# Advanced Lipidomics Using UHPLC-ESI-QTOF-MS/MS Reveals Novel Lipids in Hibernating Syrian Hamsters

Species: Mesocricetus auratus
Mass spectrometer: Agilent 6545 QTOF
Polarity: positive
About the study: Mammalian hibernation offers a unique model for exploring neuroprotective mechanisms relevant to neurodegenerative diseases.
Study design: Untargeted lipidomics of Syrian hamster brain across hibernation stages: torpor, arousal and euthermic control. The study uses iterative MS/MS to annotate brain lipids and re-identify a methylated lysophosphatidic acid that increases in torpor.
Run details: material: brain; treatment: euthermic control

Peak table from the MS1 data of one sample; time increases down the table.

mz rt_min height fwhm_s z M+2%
931.807 12.94 7.9e2 15 - -
225.135 12.94 7.5e2 9 - -
909.751 12.96 1.1e3 10 - -
1054.820 12.96 9.7e2 6 1 -
656.619 12.96 8.3e2 4 - -
665.655 12.97 6.6e3 22 1 19
831.718 12.97 2.4e3 10 1 -
738.744 12.97 2.2e3 6 1 -
790.690 12.97 8.6e2 7 - -
399.022 12.97 7.2e2 42 - -
1023.854 12.97 7.1e2 4 - -
698.646 12.97 6.9e2 10 - -
782.770 12.99 2.2e3 6 1 -
962.910 12.99 1.6e3 8 1 -
724.719 12.99 1.5e3 9 1 -
996.836 12.99 1.4e3 4 - -
723.640 12.99 1.1e3 5 - -
746.698 12.99 1.0e3 6 - -
608.607 12.99 8.2e2 20 - -
1425.390 13.01 5.2e3 5 1 89
1424.389 13.01 3.6e3 4 - -
1054.888 13.01 1.3e3 5 - -
1080.903 13.01 9.4e2 4 - -
897.750 13.02 6.3e3 13 - -
679.671 13.02 3.0e3 20 - -
603.535 13.02 2.5e3 6 - -
711.661 13.02 2.2e3 7 1 -
1480.022 13.02 1.9e3 5 1 -
1458.039 13.02 1.5e3 5 1 -
899.757 13.02 1.3e3 15 1 -
1502.003 13.02 1.1e3 4 - -
675.590 13.02 1.0e3 5 - -
876.860 13.02 1.0e3 11 - -
389.259 13.02 1.0e3 42 - -
670.631 13.02 9.9e2 10 - -
793.703 13.04 2.9e3 10 - -
1041.828 13.04 1.3e3 10 1 -
1004.803 13.04 8.6e2 8 1 -
117.147 13.04 8.4e2 39 - -
465.387 13.04 8.3e2 40 - -
907.807 13.06 2.3e3 21 1 -
857.729 13.06 1.4e3 14 1 -
1406.451 13.06 1.3e3 4 1 84
856.723 13.06 1.3e3 15 - -
752.676 13.06 1.2e3 16 - -
898.753 13.07 3.7e3 14 - -
877.655 13.07 7.6e2 12 - -
783.647 13.07 7.2e2 12 - -
819.718 13.09 3.9e3 10 1 -
778.692 13.09 1.7e3 10 - -
921.743 13.09 1.0e3 4 - -
210.196 13.11 9.3e2 170 - -
845.733 13.12 2.2e3 13 1 -
680.677 13.12 1.8e3 19 - -
804.707 13.12 9.9e2 11 - -
921.825 13.12 8.3e2 13 - -
1030.820 13.12 8.3e2 10 - -
350.327 13.14 1.1e3 126 - -
989.813 13.14 8.4e2 10 - -
1498.408 13.16 2.6e3 4 1 -
752.759 13.16 1.2e3 7 - -
216.959 13.16 1.2e3 333 - -
681.655 13.16 9.5e2 24 - -
575.469 13.16 9.2e2 319 - -
913.772 13.17 1.7e3 16 - -
796.785 13.17 1.3e3 9 - -
761.601 13.17 1.2e3 10 1 -
745.630 13.17 1.0e3 13 1 -
194.119 13.17 8.0e2 46 - -
937.782 13.17 7.3e2 14 - -
781.703 13.19 5.6e3 10 1 17
740.675 13.19 2.8e3 10 1 -
1481.467 13.19 1.1e3 4 - -
764.759 13.19 1.0e3 13 - -
1112.903 13.19 9.5e2 10 - -
393.008 13.19 8.2e2 58 - -
725.676 13.21 8.6e2 7 - -
807.718 13.22 6.6e3 7 1 -
766.692 13.22 2.7e3 8 - -
771.647 13.22 1.1e3 11 - -
787.620 13.22 8.5e2 11 - -
635.634 13.22 8.4e2 17 - -
695.695 13.22 7.6e2 7 - -
693.687 13.24 3.8e3 21 - -
870.740 13.24 2.2e3 14 1 -
891.668 13.24 1.0e3 12 1 -
877.845 13.26 1.7e3 7 1 -
875.694 13.26 1.1e3 13 1 -
1113.906 13.26 7.5e2 8 - -
792.708 13.27 3.2e3 9 - -
797.662 13.27 1.7e3 9 1 -
813.637 13.27 1.3e3 11 1 -
133.086 13.27 6.8e2 57 - -
197.081 13.29 2.1e3 5 - -
951.756 13.29 2.0e3 5 1 -
884.753 13.29 1.3e3 16 - -
935.838 13.29 1.2e3 24 - -
645.497 13.29 8.5e2 322 - -
925.778 13.31 5.3e3 14 1 19
694.690 13.31 2.1e3 20 - -
